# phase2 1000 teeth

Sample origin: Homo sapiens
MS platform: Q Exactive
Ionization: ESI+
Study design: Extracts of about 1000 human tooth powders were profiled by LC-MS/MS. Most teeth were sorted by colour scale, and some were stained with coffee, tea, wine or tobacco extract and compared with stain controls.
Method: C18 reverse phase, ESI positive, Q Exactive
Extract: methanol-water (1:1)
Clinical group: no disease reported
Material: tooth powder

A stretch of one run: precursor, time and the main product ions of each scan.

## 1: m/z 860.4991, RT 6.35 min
strong (>30%): 585.306 645.327 525.284 493.258 465.263 617.333 677.353 433.237 719.400 553.280 659.364 687.374 613.299 497.289 447.254 631.306 557.311 475.247

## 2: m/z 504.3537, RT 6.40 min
strong (>30%): 375.172 219.138 431.234 319.109
medium (5-30%): 487.297 191.143 321.206 279.159 263.046 251.164 293.210 325.164 353.232 247.133 325.237
weak (<5%): 455.299 427.305 385.258

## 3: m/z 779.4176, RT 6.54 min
strong (>30%): 779.419 124.049
medium (5-30%): 156.039 181.047 165.089
weak (<5%): 167.031 123.041 224.101 222.087 723.357 163.073 223.094 323.147 657.359 256.093

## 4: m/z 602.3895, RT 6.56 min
strong (>30%): 285.148 257.153 419.242 317.174 359.222 391.248 345.169 331.226 377.195 289.179
medium (5-30%): 239.143 303.158 229.159 461.290 267.138 331.155 363.180 553.336

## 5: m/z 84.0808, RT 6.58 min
strong (>30%): 84.081
weak (<5%): 81.867

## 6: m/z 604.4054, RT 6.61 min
strong (>30%): 319.191 259.169 421.258 287.164 361.238 347.186 379.211 231.175
medium (5-30%): 291.195 393.264 333.242 241.159 389.233 463.306 269.154 495.331 453.284 527.357

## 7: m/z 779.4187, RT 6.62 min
strong (>30%): 779.419
medium (5-30%): 198.086 124.050 166.097 156.039
weak (<5%): 123.041 223.094 224.102 167.032 181.048 723.360 163.073 323.148 209.079 423.202 657.360 266.151 256.091

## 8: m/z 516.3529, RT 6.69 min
strong (>30%): 241.122 213.127 259.133 291.195 231.138 179.107 351.217
medium (5-30%): 291.159 393.265 319.154 245.190 273.185 273.148 319.191 263.200 393.225 249.148 203.143

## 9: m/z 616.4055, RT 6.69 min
strong (>30%): 299.164 271.169 331.190 433.259 359.185 391.212 281.153 253.159
medium (5-30%): 327.159 401.233 373.238 405.264 303.195 415.249 313.179 317.174 465.286 341.175

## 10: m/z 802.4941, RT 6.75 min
strong (>30%): 425.232 365.211 485.253 393.206 619.348 587.322 559.330 397.237 453.228 527.303 457.259 347.201 545.272 517.281 531.259 513.247 407.222 601.334

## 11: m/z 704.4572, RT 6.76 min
strong (>30%): 387.217 521.311 327.195 447.237 461.294 299.200 359.222 563.357 489.285 419.243 415.210 429.265 503.296 355.190 184.073 479.265
medium (5-30%): 309.184 401.272

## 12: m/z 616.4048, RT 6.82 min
strong (>30%): 281.153 341.175 299.164 331.190 359.185 253.159 313.179 271.169 327.159 419.203 387.179 461.251 309.147 285.184
medium (5-30%): 433.253 465.278 369.168 373.238

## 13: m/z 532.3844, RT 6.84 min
strong (>30%): 205.122 307.190 177.127
medium (5-30%): 265.143 233.117 251.128 311.148 279.195 297.133 223.133 413.289 381.264 339.217 237.149 353.268 441.285 353.197 269.138

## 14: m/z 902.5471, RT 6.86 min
strong (>30%): 493.259 687.374 465.264 627.353 525.284 433.238 405.242 645.323 553.278 659.383 719.401 585.306 415.228 631.307 89.060 461.233 571.287 655.345

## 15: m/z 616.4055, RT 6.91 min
strong (>30%): 299.164 281.154 253.159 271.169 383.222 373.238 461.252 327.158 401.234 359.185 331.190 341.176
medium (5-30%): 309.147 433.253 343.226 355.229 317.173 313.179

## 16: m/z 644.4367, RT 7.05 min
strong (>30%): 257.154 317.175 285.148 359.222 419.243 331.227 391.249 289.180 461.290 303.159 229.159
medium (5-30%): 239.143 387.217 345.170 433.296 275.164 493.317 331.155

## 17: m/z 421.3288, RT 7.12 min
strong (>30%): 421.329 90.977
medium (5-30%): 80.948 216.923 158.964 226.952
weak (<5%): 284.815 109.101 148.993 148.935 148.982 95.086 403.357 107.086 121.101

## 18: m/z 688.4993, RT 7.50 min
strong (>30%): 259.169 287.164 361.238 463.306 389.233 421.259
medium (5-30%): 319.190 231.174 333.242 241.159 305.174 379.176 435.310 347.185 333.170 269.153 393.263 277.180

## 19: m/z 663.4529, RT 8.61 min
strong (>30%): 495.266 439.203 383.141 551.328
medium (5-30%): 607.391 327.078 663.453

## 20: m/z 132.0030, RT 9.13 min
strong (>30%): 88.004 97.010 90.977 89.002 121.966 115.964
medium (5-30%): 98.007 117.959 86.096
weak (<5%): 117.876 129.139 76.002

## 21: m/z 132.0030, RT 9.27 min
strong (>30%): 88.004 97.009 90.977 89.002 115.964 121.966
medium (5-30%): 98.007 86.096 116.972 117.959 100.014
weak (<5%): 112.085

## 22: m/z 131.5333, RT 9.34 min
strong (>30%): 88.004 97.010 115.964
medium (5-30%): 90.977 121.966 111.020 86.096
weak (<5%): 116.972 78.019

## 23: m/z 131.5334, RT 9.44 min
strong (>30%): 88.004 97.010 115.964 90.977
medium (5-30%): 121.966 86.096
weak (<5%): 78.999 111.020 100.014

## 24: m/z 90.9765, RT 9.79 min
strong (>30%): 79.018 88.004 88.023
medium (5-30%): 90.977 89.002

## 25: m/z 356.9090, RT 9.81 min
strong (>30%): 90.977 220.934 288.922
weak (<5%): 208.912 168.920

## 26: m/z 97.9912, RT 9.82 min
strong (>30%): 87.004 90.948
medium (5-30%): 77.999 86.006 96.009

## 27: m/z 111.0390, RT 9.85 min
strong (>30%): 88.004 97.010
medium (5-30%): 87.004 79.018
weak (<5%): 99.013

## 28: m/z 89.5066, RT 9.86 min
strong (>30%): 87.004
medium (5-30%): 77.999

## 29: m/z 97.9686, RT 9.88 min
strong (>30%): 87.004
medium (5-30%): 90.948 77.999 86.006 96.009
